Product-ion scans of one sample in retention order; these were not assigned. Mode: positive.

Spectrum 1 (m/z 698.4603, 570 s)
87.044:5 | 101.063:6 | 233.180:4 | 337.107:6 | 365.148:6 | 384.329:8 | 401.363:5 | 423.367:5 | 665.618:4 | 675.459:8 | 675.952:4 | 676.949:4 | 695.544:4 | 698.454:100

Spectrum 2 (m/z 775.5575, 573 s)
99.082:15 | 115.076:28 | 117.092:85 | 157.106:31 | 157.123:27 | 175.136:61 | 186.127:44 | 215.151:13 | 233.178:41 | 313.204:29 | 331.215:36 | 371.246:23 | 389.256:88 | 390.262:17 | 445.282:16 | 447.300:97 | 448.303:24 | 503.323:17 | 505.341:100 | 506.341:24 | 563.383:82 | 564.387:23 | 621.425:75 | 622.430:23 | 679.469:56 | 680.469:24 | 737.511:42 | 738.516:19

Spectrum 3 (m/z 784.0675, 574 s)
99.080:19 | 117.093:61 | 157.107:39 | 157.123:42 | 175.134:40 | 186.126:46 | 215.154:20 | 233.179:44 | 244.171:20 | 313.210:18 | 331.212:29 | 389.257:87 | 445.275:17 | 447.297:96 | 448.314:19 | 503.321:19 | 505.341:100 | 506.339:22 | 561.363:23 | 563.386:92 | 564.387:36 | 621.424:87 | 622.427:26 | 679.470:65 | 680.474:30 | 725.837:17 | 737.511:63 | 738.525:26

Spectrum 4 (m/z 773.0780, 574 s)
99.082:14 | 115.077:24 | 117.092:76 | 157.105:34 | 157.124:33 | 175.135:63 | 186.127:28 | 233.178:41 | 291.219:15 | 313.203:24 | 331.214:37 | 371.247:21 | 389.256:83 | 445.289:15 | 447.297:100 | 448.301:18 | 503.327:15 | 505.342:95 | 506.343:19 | 561.367:14 | 563.384:78 | 564.387:21 | 621.425:68 | 622.428:23 | 679.467:62 | 680.468:20 | 737.511:48 | 738.513:19

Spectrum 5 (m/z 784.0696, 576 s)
87.045:17 | 99.082:19 | 115.075:17 | 117.092:62 | 157.107:31 | 157.123:27 | 175.135:69 | 186.126:38 | 215.150:30 | 233.177:39 | 244.166:21 | 313.202:36 | 331.213:29 | 389.259:94 | 390.261:16 | 447.300:100 | 448.301:24 | 503.325:18 | 505.343:99 | 506.343:25 | 563.384:88 | 564.384:34 | 621.423:87 | 622.430:33 | 679.469:59 | 680.469:29 | 737.511:51 | 738.520:25

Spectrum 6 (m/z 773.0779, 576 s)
99.081:22 | 115.076:38 | 117.093:78 | 157.107:36 | 157.122:26 | 175.135:70 | 186.127:39 | 233.179:43 | 313.203:34 | 331.213:34 | 371.246:19 | 387.239:19 | 389.257:94 | 445.281:25 | 447.299:100 | 448.302:23 | 503.325:19 | 505.340:93 | 506.345:23 | 563.383:83 | 564.389:20 | 619.411:18 | 621.425:71 | 622.428:23 | 679.469:67 | 680.471:24 | 737.510:53 | 738.517:18

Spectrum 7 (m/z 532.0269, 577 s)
154.059:8 | 174.071:18 | 175.070:16 | 183.077:6 | 203.093:22 | 204.092:8 | 207.016:9 | 209.036:17 | 232.117:19 | 233.118:11 | 247.047:14 | 249.065:27 | 251.063:13 | 261.136:8 | 262.137:6 | 265.055:5 | 307.108:14 | 363.174:12 | 365.157:6 | 367.147:7 | 423.192:6 | 447.297:6 | 481.236:5 | 505.339:9 | 530.023:12 | 532.028:100

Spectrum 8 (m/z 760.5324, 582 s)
87.044:72 | 99.081:40 | 108.086:55 | 115.077:46 | 117.092:100 | 137.107:22 | 157.125:49 | 166.128:11 | 173.120:11 | 175.135:52 | 200.125:27 | 203.131:15 | 215.169:13 | 233.179:45 | 261.176:14 | 279.185:10 | 319.217:10 | 341.196:13 | 359.209:18 | 417.252:36 | 418.259:10 | 475.295:34 | 533.333:17 | 534.338:10 | 563.382:12 | 591.376:20 | 757.527:26 | 758.027:22

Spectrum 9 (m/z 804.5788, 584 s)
115.075:30 | 117.092:85 | 157.106:21 | 157.124:25 | 175.135:77 | 186.127:43 | 215.150:25 | 233.178:49 | 313.203:27 | 331.214:28 | 371.247:17 | 389.257:82 | 390.259:22 | 447.298:80 | 448.296:29 | 503.329:18 | 505.340:90 | 506.343:25 | 563.383:100 | 564.390:22 | 621.422:84 | 622.429:18 | 679.466:61 | 680.467:29 | 737.510:47 | 738.514:21 | 795.549:40 | 802.886:21

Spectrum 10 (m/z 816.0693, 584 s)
117.092:1 | 157.110:1 | 175.136:1 | 186.127:2 | 215.147:1 | 233.174:1 | 302.211:1 | 337.107:1 | 389.256:2 | 438.298:1 | 447.298:2 | 505.338:2 | 563.382:2 | 621.424:2 | 679.466:1 | 735.504:1 | 737.508:2 | 795.551:1 | 814.556:5 | 816.070:100

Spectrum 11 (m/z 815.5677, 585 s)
117.091:1 | 157.106:1 | 157.124:1 | 175.137:1 | 186.126:1 | 233.178:1 | 331.213:1 | 389.257:1 | 447.298:2 | 505.340:2 | 563.382:1 | 564.381:1 | 621.424:2 | 679.472:2 | 680.477:1 | 737.519:1 | 738.506:1 | 795.548:1 | 796.556:1 | 815.569:100

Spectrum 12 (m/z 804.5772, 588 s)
99.081:21 | 115.076:34 | 117.092:72 | 157.105:31 | 157.124:33 | 175.136:66 | 186.127:37 | 233.178:35 | 313.201:21 | 331.212:31 | 389.256:83 | 445.283:20 | 447.298:100 | 448.302:26 | 503.323:23 | 505.340:91 | 506.344:27 | 561.367:21 | 563.382:82 | 564.386:26 | 619.410:20 | 621.424:82 | 622.430:30 | 679.466:70 | 680.471:26 | 737.510:52 | 738.513:21 | 795.553:37

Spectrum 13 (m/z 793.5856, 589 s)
79.064:7 | 87.045:30 | 97.065:5 | 99.081:26 | 101.095:8 | 108.087:93 | 115.076:51 | 116.079:5 | 117.091:100 | 118.097:5 | 137.107:39 | 157.124:42 | 166.129:26 | 173.118:5 | 175.135:87 | 176.139:9 | 195.152:6 | 204.159:7 | 215.166:6 | 233.179:39 | 234.182:5 | 251.188:6 | 291.220:13 | 309.233:10 | 367.275:16 | 425.316:12 | 426.317:5 | 483.356:6

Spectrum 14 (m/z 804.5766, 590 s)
99.081:24 | 115.077:53 | 117.092:76 | 157.105:29 | 157.124:26 | 175.136:64 | 186.126:38 | 233.178:38 | 313.202:27 | 331.214:32 | 387.242:24 | 389.256:84 | 445.284:27 | 447.298:100 | 448.302:24 | 503.323:24 | 505.340:95 | 506.344:24 | 561.369:28 | 563.383:78 | 564.386:24 | 621.425:75 | 622.427:25 | 679.467:62 | 680.469:26 | 737.508:55 | 795.553:42 | 801.047:33

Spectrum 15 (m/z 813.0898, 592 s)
99.083:22 | 115.075:22 | 117.091:81 | 157.106:41 | 175.136:62 | 186.127:59 | 215.151:20 | 233.180:29 | 313.202:31 | 331.218:33 | 337.109:38 | 389.257:67 | 390.261:24 | 445.283:23 | 447.297:75 | 448.302:45 | 505.342:77 | 561.358:32 | 563.382:100 | 621.420:77 | 622.429:29 | 677.452:19 | 679.463:45 | 680.469:27 | 737.508:50 | 738.511:28 | 795.568:34 | 796.553:20

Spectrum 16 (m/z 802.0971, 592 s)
115.076:21 | 117.091:31 | 157.106:11 | 157.122:10 | 175.135:22 | 186.125:14 | 233.178:14 | 313.202:10 | 331.215:15 | 387.239:10 | 389.256:35 | 445.282:11 | 447.298:44 | 448.303:10 | 503.324:13 | 505.340:38 | 506.345:10 | 561.367:9 | 563.383:32 | 619.412:10 | 621.426:29 | 622.427:12 | 677.454:9 | 679.467:30 | 680.470:12 | 737.507:26 | 795.551:17 | 800.543:100

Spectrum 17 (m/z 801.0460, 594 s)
99.082:9 | 115.075:20 | 117.092:25 | 157.104:9 | 157.124:10 | 175.137:20 | 186.127:14 | 233.177:12 | 313.203:9 | 331.214:11 | 371.243:10 | 387.237:8 | 389.254:30 | 445.282:10 | 447.298:27 | 503.327:10 | 505.340:28 | 563.381:30 | 564.385:8 | 619.411:9 | 621.425:20 | 679.467:22 | 737.514:17 | 744.851:9 | 745.181:9 | 795.552:15 | 799.530:10 | 801.045:100

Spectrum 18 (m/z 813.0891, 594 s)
115.077:60 | 117.092:78 | 175.137:79 | 186.127:43 | 206.140:26 | 215.144:30 | 233.177:28 | 244.171:34 | 302.212:24 | 313.204:25 | 331.217:24 | 337.108:78 | 338.110:25 | 389.259:61 | 438.291:26 | 445.284:35 | 447.296:67 | 505.335:95 | 506.344:34 | 563.380:100 | 564.382:44 | 621.422:87 | 622.416:35 | 679.457:77 | 680.460:39 | 737.507:71 | 795.553:33 | 796.549:28

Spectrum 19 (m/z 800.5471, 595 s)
99.080:10 | 115.076:7 | 117.092:16 | 157.124:6 | 175.135:12 | 186.127:5 | 233.178:10 | 331.215:10 | 371.249:5 | 389.257:12 | 445.275:5 | 447.296:20 | 503.321:6 | 505.339:16 | 506.341:7 | 563.382:16 | 564.386:5 | 619.411:5 | 621.421:11 | 622.427:5 | 679.462:13 | 737.506:9 | 738.506:5 | 744.857:11 | 745.185:10 | 745.519:11 | 795.546:8 | 800.543:100

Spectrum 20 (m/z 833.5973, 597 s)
99.081:27 | 115.076:36 | 117.092:78 | 157.106:24 | 157.123:29 | 175.135:67 | 186.126:46 | 215.150:20 | 233.177:50 | 313.205:22 | 331.213:23 | 389.255:78 | 447.298:100 | 503.323:20 | 505.341:94 | 506.340:24 | 561.367:18 | 563.381:85 | 564.384:30 | 619.407:18 | 621.427:73 | 622.428:27 | 679.465:67 | 680.470:28 | 737.510:58 | 738.513:26 | 795.554:47 | 796.555:18

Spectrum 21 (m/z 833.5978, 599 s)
99.081:25 | 115.076:35 | 117.092:86 | 157.104:38 | 157.123:38 | 175.135:58 | 186.126:44 | 215.148:24 | 233.178:50 | 313.201:29 | 331.213:28 | 389.254:91 | 445.282:25 | 447.298:97 | 448.303:24 | 503.324:25 | 505.339:100 | 506.341:31 | 561.363:21 | 563.382:91 | 564.388:28 | 619.407:26 | 621.424:92 | 622.428:21 | 679.466:90 | 680.472:23 | 737.506:68 | 795.552:55

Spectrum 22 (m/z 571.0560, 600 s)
115.076:1 | 117.090:1 | 174.073:4 | 175.072:3 | 203.097:2 | 204.095:3 | 207.018:1 | 209.033:2 | 232.117:2 | 233.113:1 | 247.049:2 | 249.064:2 | 251.061:1 | 261.135:1 | 262.138:1 | 305.096:1 | 307.110:2 | 331.215:1 | 347.137:1 | 365.140:1 | 389.253:2 | 447.298:2 | 496.335:1 | 505.337:2 | 539.278:1 | 563.380:2 | 569.381:1 | 571.057:100

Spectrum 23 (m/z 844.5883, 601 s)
99.081:1 | 117.092:1 | 157.105:1 | 175.137:1 | 186.128:1 | 215.149:1 | 233.177:1 | 244.168:1 | 331.213:1 | 389.256:1 | 447.298:2 | 448.301:1 | 505.343:2 | 506.343:1 | 563.383:2 | 564.375:1 | 621.424:2 | 679.468:2 | 680.471:1 | 737.507:2 | 738.508:1 | 795.548:1 | 842.122:1 | 844.588:100

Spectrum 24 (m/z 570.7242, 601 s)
115.076:1 | 117.092:1 | 154.062:1 | 155.079:2 | 156.080:1 | 174.075:5 | 175.073:2 | 203.095:3 | 204.093:2 | 232.116:5 | 233.115:1 | 247.050:2 | 249.067:4 | 251.063:1 | 261.138:1 | 307.101:1 | 365.146:2 | 389.255:1 | 423.195:2 | 447.300:1 | 467.312:1 | 481.231:1 | 483.237:1 | 505.335:1 | 506.346:1 | 539.281:2 | 563.381:2 | 570.723:100

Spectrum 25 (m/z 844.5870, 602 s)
115.075:1 | 117.092:1 | 157.105:1 | 157.123:1 | 175.134:1 | 186.125:1 | 233.179:1 | 331.216:1 | 389.254:1 | 447.296:1 | 505.337:2 | 563.382:2 | 564.390:1 | 619.404:1 | 621.425:2 | 622.438:1 | 679.468:1 | 680.465:1 | 737.508:1 | 795.553:1 | 796.551:1 | 844.587:100

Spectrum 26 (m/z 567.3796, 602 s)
117.089:25 | 155.079:33 | 174.075:66 | 175.073:51 | 203.095:71 | 204.092:40 | 232.117:100 | 233.117:36 | 249.066:55 | 261.133:33 | 282.283:82 | 283.290:28 | 310.313:50 | 328.184:24 | 365.147:40 | 380.250:35 | 389.251:65 | 390.256:35 | 409.272:41 | 409.769:37 | 438.792:30 | 447.297:54 | 448.296:28 | 467.811:34 | 481.232:27 | 496.835:38 | 505.341:33 | 564.387:29

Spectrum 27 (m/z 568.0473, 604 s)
117.091:41 | 155.081:53 | 174.075:94 | 175.069:48 | 175.136:21 | 183.079:47 | 203.094:74 | 204.093:26 | 232.116:50 | 233.116:21 | 247.056:31 | 249.067:44 | 261.133:41 | 262.132:21 | 282.282:100 | 307.107:22 | 310.312:57 | 311.316:31 | 327.343:29 | 365.157:31 | 390.265:27 | 423.190:27 | 447.300:30 | 467.821:20 | 505.343:27 | 506.342:24 | 563.373:29 | 565.340:29

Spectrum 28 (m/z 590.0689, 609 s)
115.076:1 | 155.080:1 | 174.071:3 | 175.072:1 | 203.094:3 | 204.095:2 | 209.030:2 | 232.114:2 | 233.115:1 | 247.050:1 | 261.136:2 | 438.306:1 | 447.293:2 | 505.341:2 | 539.279:2 | 563.380:2 | 587.546:1 | 590.069:100

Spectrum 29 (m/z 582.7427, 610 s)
115.076:24 | 117.091:61 | 157.102:25 | 175.134:44 | 233.178:27 | 313.205:45 | 322.207:26 | 331.212:34 | 351.229:40 | 371.243:42 | 380.250:80 | 380.751:30 | 389.253:89 | 409.271:97 | 409.776:42 | 438.291:95 | 438.793:54 | 445.282:31 | 447.296:100 | 467.312:66 | 467.817:34 | 496.333:47 | 496.834:37 | 503.325:26 | 505.338:62 | 506.346:27 | 525.354:38 | 563.380:43

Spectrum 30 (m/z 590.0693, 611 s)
87.044:1 | 99.083:1 | 117.091:1 | 155.056:1 | 155.080:1 | 174.075:2 | 175.072:2 | 175.093:1 | 203.096:2 | 204.091:1 | 209.031:1 | 232.119:2 | 233.113:1 | 249.067:1 | 261.137:1 | 290.158:1 | 307.109:1 | 365.150:1 | 389.255:1 | 409.279:1 | 445.284:1 | 447.297:2 | 467.319:1 | 496.332:1 | 505.335:1 | 539.272:1 | 563.385:2 | 590.068:100

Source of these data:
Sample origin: Homo sapiens
Instrument: maXis
Preparation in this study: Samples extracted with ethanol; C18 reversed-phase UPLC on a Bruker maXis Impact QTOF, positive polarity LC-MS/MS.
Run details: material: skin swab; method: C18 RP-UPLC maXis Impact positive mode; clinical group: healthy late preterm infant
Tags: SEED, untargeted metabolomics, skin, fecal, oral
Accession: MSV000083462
